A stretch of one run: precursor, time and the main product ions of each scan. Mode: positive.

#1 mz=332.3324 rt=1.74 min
58.0684 3
91.0557 11
240.2688 26
332.3310 100

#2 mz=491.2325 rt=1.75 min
117.0095 5
135.0203 2
147.0200 6
165.0312 15
183.0422 18
211.1317 22
215.0848 2
229.0025 46
239.1614 15
275.1951 7
303.2306 5
321.2347 3
322.2412 2
343.1909 2
379.1069 11
435.1695 100
447.2173 3
456.3369 2
473.3330 2
473.3742 3
474.2808 3
491.2302 29

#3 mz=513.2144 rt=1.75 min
89.0583 1
133.0835 1
187.0101 2
250.9832 13
327.2040 3
328.2072 4
393.1713 2
442.3753 5
457.1498 100
459.3893 2
460.3896 6
478.3989 12
496.4063 23
513.2115 56

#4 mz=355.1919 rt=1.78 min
55.0587 12
59.0641 11
84.0828 3
103.0720 11
109.1030 4
133.0643 53
142.0845 17
143.0105 4
151.0726 13
199.0747 10
201.1201 5
205.1183 35
209.0849 20
243.0568 6
255.1390 14
305.2603 19
314.2136 25
319.1850 63
337.2079 19
337.2973 26
337.3077 32
355.1953 100

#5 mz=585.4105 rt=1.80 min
59.0632 2
113.0961 1
171.1509 1
251.1988 2
252.2003 1
287.1628 1
305.1661 1
305.2281 1
343.1944 2
361.2329 24
372.2922 1
376.3647 2
391.3553 1
392.3639 3
406.3753 2
408.3198 1
496.4290 1
532.4441 11
550.4552 19
567.3986 5
568.4656 11
585.4083 100

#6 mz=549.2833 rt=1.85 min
59.0637 4
119.0844 3
120.0904 2
133.0650 1
162.9536 1
184.0736 2
185.0772 2
236.1579 1
264.1376 1
303.1260 2
397.2057 2
398.2040 1
412.1822 1
437.1941 19
489.3231 2
490.2284 1
513.4282 1
531.3674 1
531.4016 1
531.4380 2
532.2779 16
549.2852 100

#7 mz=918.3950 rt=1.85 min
521.1403 4
594.1682 11
638.1581 76
656.1699 5
918.4014 100

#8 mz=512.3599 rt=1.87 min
89.0605 3
133.0859 4
177.1110 3
184.0729 34
185.0761 15
186.0773 11
223.1694 2
279.2314 3
283.1685 2
317.2480 3
327.2015 21
335.2610 2
361.3133 2
417.3737 4
423.3631 3
431.3893 9
441.3731 21
459.3833 25
477.3942 54
494.3548 3
495.4052 67
512.3610 100

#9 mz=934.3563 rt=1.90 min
133.0855 1
177.1114 1
191.1273 1
532.3395 1
610.1476 3
654.1288 29
672.1251 1
672.1493 2
874.2396 1
934.3679 100

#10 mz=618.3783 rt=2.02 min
88.0776 2
88.1137 26
119.0856 2
133.0647 1
263.1300 1
307.1158 1
397.2020 1
531.2716 9
533.3422 1
559.1668 2
616.3987 1
618.3748 100

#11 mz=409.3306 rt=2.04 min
71.0891 4
85.0979 4
85.1105 4
149.0312 5
150.0230 6
151.0738 14
165.0878 5
165.0993 3
177.0932 10
179.1096 7
191.1030 5
205.1161 3
223.1469 3
233.1566 8
265.1845 12
279.1909 3
321.2415 5
325.1580 3
373.3095 2
391.3630 19
392.3296 5
409.3334 100

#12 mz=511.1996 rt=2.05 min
86.0980 4
104.1084 21
105.1113 6
125.0003 6
166.0642 2
184.0734 100
185.0769 30
258.1111 2
327.2918 2
328.2924 6
434.2758 3
455.1355 11
493.3481 58
511.1976 27

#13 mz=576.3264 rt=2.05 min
88.0776 1
88.1138 14
119.0862 17
133.0647 4
135.0809 1
235.1494 1
237.1620 1
243.1005 1
263.1282 6
307.1176 2
397.2000 6
411.1794 3
433.1538 1
520.3524 1
531.2734 42
576.3265 100

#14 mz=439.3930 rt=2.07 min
89.0609 18
90.0643 4
133.0861 30
134.0897 10
151.0971 3
177.1139 6
178.1154 4
195.1219 3
196.1307 2
222.1364 1
239.1487 100
240.1525 73
266.2844 2
267.2861 9
285.2980 3
319.1895 2
365.2615 1
396.2546 1
421.2853 4
421.3423 2
421.3625 2
422.3565 76

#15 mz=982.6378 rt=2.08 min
452.3741 94
473.2617 5
532.3356 100
533.3353 6
534.3495 4
617.1720 2

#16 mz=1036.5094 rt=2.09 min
119.0865 3
133.0655 1
263.1285 1
307.1180 2
397.1990 6
411.1806 3
489.2181 1
506.3586 2
531.2734 100
548.3002 44
1036.5054 32

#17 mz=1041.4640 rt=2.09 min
184.0728 3
492.3460 3
493.3478 2
510.3548 100
511.3588 75
532.3394 3
553.2551 29
1041.4597 12

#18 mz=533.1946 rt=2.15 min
104.1078 3
119.0856 5
120.0888 3
133.0649 1
146.9814 2
161.0960 12
175.1114 5
231.1742 29
328.2924 2
382.1838 100
473.2636 6
474.2666 39
533.1925 64

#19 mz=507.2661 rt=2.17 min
147.0205 2
175.1118 2
283.1693 100
321.0284 6
322.0332 5
339.2328 64
377.0929 13
378.0950 19
433.1565 4
434.1756 46
489.2190 1
490.2203 39
507.2654 38

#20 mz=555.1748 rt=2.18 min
404.1663 22
555.1746 100

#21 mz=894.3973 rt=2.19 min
498.1497 1
521.1397 5
594.1691 12
638.1574 89
656.1681 6
894.3965 100

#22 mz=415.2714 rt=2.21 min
98.9765 1
119.0855 3
295.1949 100
313.2031 2
355.2157 26

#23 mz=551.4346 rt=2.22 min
119.0856 4
120.0876 2
133.0630 1
161.0959 5
162.1001 2
175.1131 2
176.1179 2
231.1744 11
232.1784 11
237.1637 1
238.1667 1
295.1949 34
313.2025 1
382.1826 26
383.1871 66
533.1843 1
533.4494 1
533.4647 1
534.1959 100
534.2899 16
551.4356 29

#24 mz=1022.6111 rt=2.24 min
205.1417 1
433.2827 3
492.3450 100
546.3544 5
556.1750 2
766.5429 2
1018.4501 2
1022.6025 10

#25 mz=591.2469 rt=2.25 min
59.0631 14
289.1513 1
311.2184 1
339.2534 8
531.3282 1
532.2829 1
533.3414 1
550.2891 1
559.3866 1
573.4476 1
574.4516 3
591.2459 100

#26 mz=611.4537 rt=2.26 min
278.2199 4
279.2307 6
280.2361 7
281.2481 5
295.1956 61
355.2108 7
355.2311 4
355.2696 5
386.3472 3
389.3369 4
390.3458 5
391.3607 3
392.3634 5
404.3594 18
524.3660 10
540.4625 3
549.3171 4
551.3051 5
551.4344 65
558.4597 39
576.4685 100
594.4799 99

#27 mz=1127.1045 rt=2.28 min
147.1013 1
159.1405 1
191.1268 1
217.1786 1
337.2207 1
532.3436 2
966.6510 1
1121.4464 1
1123.4897 2
1123.5372 1
1127.1121 100

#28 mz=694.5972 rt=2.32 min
100.1133 11
133.0853 1
184.0724 1
191.1277 1
437.2082 2
438.2130 1
484.3769 1
505.3495 2
506.3528 5
579.5314 41
616.4297 2
633.4218 3
633.4529 1
634.3641 1
634.4427 60
656.4380 3
677.3963 3
694.5978 100

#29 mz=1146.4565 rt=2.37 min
133.0829 1
147.1030 1
159.1361 1
177.1137 1
191.1289 1
203.1641 1
205.1401 1
233.1803 1
497.3387 1
616.1773 4
863.9698 1
864.5922 1
873.1147 1
894.6174 1
1056.7388 1
1082.7653 2
1086.5630 1
1110.6764 1
1142.0197 1
1142.7881 2
1143.7660 1
1146.4618 100

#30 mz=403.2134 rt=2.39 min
159.1162 1
319.1877 2
321.2092 81
343.1978 14
361.2025 1
362.2072 1
362.2368 4
368.2993 1
385.3163 1
386.3033 1
403.2126 100

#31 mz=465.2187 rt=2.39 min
119.0834 4
131.0926 2
197.0739 3
220.1251 44
222.1370 3
222.1496 2
223.1471 15
225.0665 8
235.1490 97
237.1646 23
281.1085 6
299.1199 3
305.2284 2
313.1375 7
331.1471 100
361.2020 19
364.2776 5
403.2014 3
405.2213 14
424.3244 3
447.3343 3
465.2169 38

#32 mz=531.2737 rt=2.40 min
119.0855 37
133.0638 7
235.1530 3
237.1670 1
243.0982 2
251.1367 1
263.1251 6
279.1200 5
307.1179 5
364.1978 1
380.1921 2
397.1980 7
397.2185 1
411.1753 8
471.3062 1
472.3026 5
473.3444 1
490.3422 1
495.3389 2
513.4470 2
514.3344 2
531.2755 100

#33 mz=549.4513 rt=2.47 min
119.0856 23
120.0895 9
133.0654 5
134.0684 2
135.0792 1
236.1508 1
263.1258 5
264.1304 4
307.1189 2
308.1202 2
397.2001 4
398.2046 7
411.1785 2
412.1831 4
489.3178 2
490.2900 2
531.2725 1
531.4263 2
531.4465 2
532.2767 100
549.4442 11

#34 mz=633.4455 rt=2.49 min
59.0642 2
89.0598 1
102.1302 2
103.0866 1
133.0885 1
355.2145 4
461.3542 1
498.1537 4
531.2618 2
533.2724 1
555.1517 3
556.1577 2
557.1758 1
560.1440 1
571.1625 2
571.1808 3
598.5403 1
615.1730 1
615.4538 1
616.1791 41
616.2314 1
633.4485 100

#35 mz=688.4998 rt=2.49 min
133.0847 3
157.0838 2
177.1145 3
184.0753 5
205.1470 2
227.1285 10
227.2012 2
397.2221 15
415.2325 9
427.2574 2
470.2215 2
483.3714 14
503.2878 2
503.3119 4
581.2521 3
587.4835 2
628.3521 4
653.4320 3
653.4601 16
671.4600 2
671.4799 7
688.5092 100

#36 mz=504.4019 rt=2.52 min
85.0299 1
120.9653 1
121.0988 1
135.1140 1
171.1136 1
315.2018 1
341.3007 4
377.1046 1
378.0907 1
381.2940 1
434.1688 1
443.2481 5
443.2672 2
459.3214 2
459.7934 1
461.2655 24
468.4017 1
502.8035 1
504.4042 100

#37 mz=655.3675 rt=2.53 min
337.0242 2
393.0875 2
394.0902 2
470.1224 1
525.1799 3
526.1848 9
581.2443 8
582.2460 32
637.3054 3
638.3080 100

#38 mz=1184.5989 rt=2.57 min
119.0854 2
263.1277 1
307.1194 2
397.2011 5
411.1810 3
531.2744 100
548.3002 13
637.3073 4
654.3324 1
1184.5989 40

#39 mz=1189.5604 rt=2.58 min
553.2564 100
1189.5542 80

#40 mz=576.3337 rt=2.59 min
117.0725 1
119.0858 30
133.0652 6
135.0821 1
145.1016 1
199.1133 2
235.1496 3
237.1652 2
261.1156 2
263.1266 11
279.1361 2
307.1161 6
397.1989 9
411.1798 8
531.2698 100
532.4450 1
544.4070 2
558.4656 4
559.3970 1
559.4724 2
576.3297 78

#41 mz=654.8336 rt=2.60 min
337.0230 3
393.0852 4
394.0896 1
469.1196 2
525.1801 10
526.1836 7
581.2423 34
582.2459 32
637.3036 68
638.3072 100
654.8309 1

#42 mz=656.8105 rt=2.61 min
337.0245 3
338.0240 2
339.0256 2
393.0880 4
469.1136 1
471.1169 2
525.1810 8
526.1841 5
527.1859 9
528.1931 4
581.2413 40
582.2458 12
583.2471 44
584.2526 18
616.1794 9
637.3047 99
638.3079 11
639.3118 100
640.3139 67
648.2991 4
654.3351 13
656.8099 29

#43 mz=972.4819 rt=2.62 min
525.1787 2
581.2430 15
582.2438 1
637.3044 100
638.3052 13
654.3321 30
655.3322 4
972.4825 21

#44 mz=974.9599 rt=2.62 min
525.1856 3
581.2395 15
582.2302 1
582.2531 2
583.2545 1
637.3028 100
638.3096 14
639.3079 6
640.3082 2
654.3301 17
655.3298 4
656.3350 2
659.2847 73
660.2869 9
966.4365 3
966.9357 1
974.9513 54

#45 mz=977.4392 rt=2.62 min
637.3052 1
659.2852 100
660.2487 1
660.2888 11
661.2869 2
662.2890 1
977.4348 79

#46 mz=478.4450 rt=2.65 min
85.0276 5
88.0761 3
88.1134 85
144.1004 2
149.1324 2
165.0864 2
251.1927 5
281.0428 6
330.2399 2
397.3119 4
397.3414 3
418.3759 3
442.3644 4
442.3831 7
443.3406 12
443.3624 7
460.3718 9
460.3915 3
461.2943 4
461.3550 6
476.8680 3
478.4413 100

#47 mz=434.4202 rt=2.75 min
88.1133 100
119.0857 6
120.0870 5
283.1622 5
322.0268 11
349.2212 10
351.1996 9
377.0817 9
378.0836 7
378.1039 5
381.3220 8
393.2985 7
399.2382 6
399.2940 6
399.3307 22
416.3597 27
417.1653 13
417.2168 30
417.2897 13
417.3351 18
417.3711 5
434.4219 94

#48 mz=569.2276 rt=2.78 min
400.3713 1
402.3375 1
415.3578 1
418.3758 2
434.3605 1
488.4467 1
498.4360 3
516.4496 7
533.4341 1
533.4583 1
534.4595 12
552.4691 9
569.2297 100

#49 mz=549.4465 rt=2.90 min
119.0859 20
120.0889 7
133.0646 6
134.0678 2
263.1267 5
264.1324 5
307.1175 2
308.1187 2
382.2101 1
397.2009 3
398.2070 11
411.1812 1
412.1811 4
531.2766 1
531.4431 3
532.2779 100
549.4437 18

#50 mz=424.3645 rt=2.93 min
57.0774 1
59.0672 1
71.0882 1
85.1023 3
89.0603 13
133.0857 19
135.1126 1
149.0201 2
151.0948 2
177.1087 5
177.1246 1
195.1223 1
239.1496 56
315.2573 2
323.2269 11
325.2708 3
325.2815 1
389.3448 7
407.3446 33
424.3585 100

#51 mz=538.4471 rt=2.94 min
104.1085 5
184.0731 30
223.1682 3
263.2402 3
343.2661 3
349.3118 2
355.3185 2
375.3561 4
379.2862 4
387.2496 2
387.3186 2
391.3580 7
405.3723 5
457.4107 3
467.3896 7
485.3768 2
485.4042 4
503.4079 30
519.7718 2
520.3748 17
521.4196 100
538.4469 10

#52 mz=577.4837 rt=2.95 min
119.0854 14
120.0872 6
133.0648 3
263.1242 3
264.1330 4
391.3598 11
398.2046 4
405.3685 2
412.1856 3
435.3495 4
441.3844 3
443.4009 2
463.3818 5
517.3557 2
523.4548 4
531.2626 3
532.2776 57
541.4573 9
545.4193 7
559.4684 44
560.3305 3
577.4785 100

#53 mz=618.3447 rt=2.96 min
88.0775 6
88.1135 100
119.0858 6
133.0652 2
184.0719 2
228.9992 2
263.1273 3
337.2367 1
397.1978 3
411.1767 3
435.1683 4
531.2768 36
545.2805 4
557.1539 3
559.1710 10
616.3995 4

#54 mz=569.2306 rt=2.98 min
135.1144 1
238.2266 1
400.3726 1
402.3534 2
418.3810 4
468.1443 1
480.4254 2
498.4241 1
498.4396 2
506.4742 1
509.2064 1
516.4484 12
534.4583 16
551.4613 2
552.4697 9
569.2310 100

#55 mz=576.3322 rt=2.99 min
119.0863 30
133.0663 6
235.1584 1
243.1025 1
263.1265 10
307.1172 5
397.2024 12
411.1817 6
434.1428 1
434.1664 2
462.3767 1
516.3650 1
522.4517 2
531.2719 100
535.2398 1
540.4495 2
558.4077 4
558.4556 7
559.3189 2
559.3790 1
559.4747 1
576.3325 74

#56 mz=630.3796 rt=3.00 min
83.0856 1
100.1133 20
119.0864 12
133.0645 3
235.1480 1
243.0990 1
263.1290 4
277.1104 1
307.1182 3
397.2003 6
411.1805 3
531.2753 51
589.4057 2
630.3780 100

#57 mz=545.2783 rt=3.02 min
144.9436 1
165.0310 4
183.0416 14
229.0023 32
295.2230 2
321.2418 4
361.0946 2
379.1077 11
435.1688 100
527.4090 2
545.2804 44

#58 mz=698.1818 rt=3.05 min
498.1490 1
521.1426 12
594.1694 17
638.1578 100
656.1671 6
698.1800 49

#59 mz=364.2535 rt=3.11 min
57.0725 3
70.0731 1
71.0885 1
85.0998 2
99.1149 1
123.1185 1
133.0979 1
151.0997 1
254.2519 3
255.2538 2
255.2603 3
273.2649 2
281.1572 1
308.2111 1
322.1763 1
323.2251 100
327.2891 3
328.2920 2
329.2971 32
341.2423 3
347.3043 24
364.2494 10

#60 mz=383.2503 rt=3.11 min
323.2259 100
324.2245 1
341.2356 2
383.2507 32

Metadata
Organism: Homo sapiens
This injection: method: positive mode; clinical group: Sudden Infant Death Syndrome; material: postmortem serum
Title: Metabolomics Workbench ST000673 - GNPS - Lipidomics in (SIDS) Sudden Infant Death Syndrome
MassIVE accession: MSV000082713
